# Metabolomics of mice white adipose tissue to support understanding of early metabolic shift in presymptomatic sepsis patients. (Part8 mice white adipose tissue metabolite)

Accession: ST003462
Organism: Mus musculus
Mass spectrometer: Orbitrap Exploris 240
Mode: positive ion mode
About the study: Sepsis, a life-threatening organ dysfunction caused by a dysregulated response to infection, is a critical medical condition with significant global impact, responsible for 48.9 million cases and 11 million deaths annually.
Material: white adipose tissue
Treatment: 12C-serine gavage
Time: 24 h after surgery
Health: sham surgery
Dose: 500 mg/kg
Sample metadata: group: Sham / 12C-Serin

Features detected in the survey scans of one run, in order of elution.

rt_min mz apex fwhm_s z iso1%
12.59 200.164 7.6e4 11 - -
12.59 573.358 7.4e4 9 - -
12.59 319.284 7.2e4 45 - -
12.59 365.303 6.9e4 29 - -
12.59 423.275 6.0e4 8 - -
12.59 454.767 5.4e4 9 - -
12.60 716.553 1.5e5 12 - -
12.60 565.855 8.6e4 7 - -
12.60 564.359 7.4e4 21 - -
12.60 133.959 6.1e4 11 - -
12.61 623.388 6.4e4 6 - -
12.61 361.222 5.7e4 7 - -
12.61 180.102 5.2e4 4 - -
12.62 466.374 1.2e5 9 - -
12.62 253.143 7.8e4 27 - -
12.62 93.070 5.8e4 19 - -
12.62 352.306 5.6e4 6 - -
12.63 691.350 7.6e4 5 - -
12.63 631.393 6.2e4 7 - -
12.64 717.556 7.2e4 5 - -
12.65 673.529 9.4e4 8 - -
12.65 491.309 8.9e4 30 - -
12.65 608.385 7.3e4 6 - -
12.65 522.597 6.2e4 9 - -
12.65 268.227 6.0e4 4 - -
12.65 184.133 5.4e4 11 - -
12.66 760.464 9.2e4 22 - -
12.66 269.211 7.1e4 47 - -
12.66 431.778 5.3e4 3 - -
12.67 684.203 6.1e4 9 - -
12.68 672.526 2.2e5 11 - -
12.68 141.001 6.7e4 7 - -
12.68 207.174 6.6e4 9 - -
12.68 121.954 6.6e4 14 - -
12.68 152.969 5.7e4 14 - -
12.68 253.946 5.7e4 21 - -
12.70 119.085 7.3e4 10 - -
12.70 326.147 6.4e4 19 - -
12.71 587.868 9.0e4 5 - -
12.71 70.065 8.0e4 126 - -
12.71 445.288 8.0e4 5 - -
12.71 369.384 7.7e4 10 - -
12.71 347.125 6.9e4 11 - -
12.71 233.174 5.7e4 7 - -
12.72 628.499 3.0e5 13 1 44
12.72 163.075 7.1e4 30 - -
12.72 229.143 7.1e4 8 - -
12.72 143.107 6.7e4 19 - -
12.72 376.820 6.2e4 16 - -
12.72 114.055 5.7e4 5 - -
12.72 278.246 5.5e4 6 - -
12.73 380.301 6.0e4 8 - -
12.73 114.066 5.8e4 9 - -
12.73 632.277 5.6e4 3 - -
12.74 489.315 6.6e4 15 - -
12.74 251.164 5.2e4 5 - -
12.75 148.973 7.7e4 11 - -
12.75 256.300 7.3e4 4 - -
12.75 125.032 6.9e4 18 - -
12.75 104.071 6.3e4 9 - -
12.75 320.920 5.5e4 6 - -
12.75 269.174 5.5e4 7 - -
12.76 584.473 3.9e5 13 1 34
12.76 517.778 8.3e4 85 - -
12.76 190.988 7.5e4 51 - -
12.76 127.112 7.1e4 20 - -
12.76 315.253 5.9e4 14 - -
12.77 245.051 6.1e4 14 - -
12.78 285.221 1.4e5 7 - -
12.78 543.842 7.8e4 39 - -
12.78 719.702 6.1e4 12 - -
12.78 355.287 6.0e4 13 - -
12.78 313.177 5.6e4 7 - -
12.78 155.118 5.5e4 7 - -
12.80 573.358 6.9e4 11 - -
12.80 158.962 6.6e4 7 - -
12.80 154.123 6.5e4 12 - -
12.81 595.371 8.9e4 12 - -
12.81 237.185 7.5e4 24 - -
12.81 477.301 7.3e4 18 - -
12.81 183.174 7.0e4 14 - -
12.81 113.096 7.0e4 95 - -
12.81 614.483 6.7e4 11 - -
12.82 540.447 4.2e5 13 1 32
12.82 106.086 7.2e4 5 - -
12.82 601.374 7.2e4 43 - -
12.82 185.154 5.5e4 7 - -
12.82 700.261 5.3e4 11 - -
12.83 532.710 8.1e4 49 - -
12.83 446.801 7.9e4 60 - -
12.83 471.795 6.5e4 4 - -
12.83 175.036 6.2e4 14 - -
12.83 393.297 5.5e4 3 - -
12.84 448.350 5.7e4 9 - -
12.84 330.008 5.6e4 8 - -
12.84 166.985 5.3e4 7 - -
12.84 481.891 5.2e4 7 - -
12.85 470.812 7.9e4 11 - -
12.85 518.812 7.2e4 35 - -
12.85 625.588 6.9e4 11 - -
